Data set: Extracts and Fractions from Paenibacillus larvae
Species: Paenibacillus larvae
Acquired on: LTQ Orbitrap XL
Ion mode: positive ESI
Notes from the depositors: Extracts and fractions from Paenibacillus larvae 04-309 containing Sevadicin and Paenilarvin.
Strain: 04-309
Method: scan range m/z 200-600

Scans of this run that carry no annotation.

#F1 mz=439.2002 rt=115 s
130.0656|32,
158.0612|66,
175.0880|145,
203.0829|251,
204.0670|32,
219.1141|49,
221.0935|999,
292.1317|73,
377.2004|35,
421.1904|170

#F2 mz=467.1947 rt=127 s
169.9276|52,
175.0874|64,
186.7924|52,
187.1932|52,
191.1195|195,
199.9848|53,
207.8132|51,
219.1141|747,
221.0885|49,
221.9987|50,
236.9275|51,
249.0890|999,
257.7550|48,
299.0935|54,
367.7995|52,
385.6773|50,
399.9110|53,
403.1822|54,
403.2166|49,
414.9491|49,
425.1762|55,
457.2442|53

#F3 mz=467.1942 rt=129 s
175.0881|91,
183.1420|49,
191.1195|197,
213.8391|52,
219.1142|692,
221.0930|120,
231.0776|59,
249.0888|999,
252.2647|46,
255.1667|47,
313.7822|49,
339.1021|48,
368.1274|47,
380.8413|48,
383.3280|50,
387.7928|57,
395.9361|57,
408.0151|46,
414.1859|48,
422.7355|58,
431.2145|50,
437.1042|46

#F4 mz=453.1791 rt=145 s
119.0031|70,
162.0565|89,
174.0564|648,
191.0834|386,
191.1196|166,
218.0462|840,
219.1142|482,
232.1728|66,
235.0729|755,
246.0848|70,
265.7907|84,
315.9249|66,
337.0913|77,
351.6698|69,
380.4457|67,
380.9737|66,
382.0651|67,
388.2730|76,
394.1174|72,
409.1905|999,
415.4606|67,
429.3243|67

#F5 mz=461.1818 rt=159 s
210.8086|64,
213.1125|57,
225.0646|232,
243.0759|999,
248.9427|52,
259.1073|182,
293.7408|51,
299.8171|55,
348.1922|572,
362.1930|51,
369.9723|65,
374.0300|62,
374.2086|66,
386.7912|56,
398.1945|53,
403.9352|51,
416.2243|78,
423.0305|54,
434.7418|51,
439.1988|63,
443.1726|121,
445.1118|64

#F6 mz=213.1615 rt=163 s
72.0808|36,
86.0969|71,
140.1440|128,
157.0981|32,
168.1363|191,
168.1398|820,
185.1629|394,
185.1668|999

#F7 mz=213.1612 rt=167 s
72.0808|52,
86.0971|78,
140.1441|111,
168.1365|274,
168.1399|905,
185.1632|529,
185.1668|999

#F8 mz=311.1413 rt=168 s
120.0817|176,
136.0764|453,
205.0988|156,
266.1198|70,
283.1405|333,
283.1472|999

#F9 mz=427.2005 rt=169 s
146.0608|129,
150.0557|60,
163.0879|53,
174.0565|36,
191.1194|41,
192.0673|442,
209.0936|999,
219.1143|133,
245.1290|38,
280.1314|57,
409.1901|218

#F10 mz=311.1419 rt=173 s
81.0597|58,
120.0817|185,
136.0764|453,
159.0613|58,
178.1264|59,
181.9783|59,
184.8620|67,
186.0083|67,
193.2071|62,
199.2317|59,
201.8731|59,
204.8281|58,
205.0989|99,
211.7587|64,
212.8876|60,
232.2887|66,
236.9384|66,
240.0858|61,
276.0932|60,
283.0271|57,
283.1471|999,
291.8768|66

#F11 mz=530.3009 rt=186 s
229.1559|999,
245.1303|43,
302.1526|217,
371.2104|44,
376.2261|456,
399.2059|119,
512.2916|118
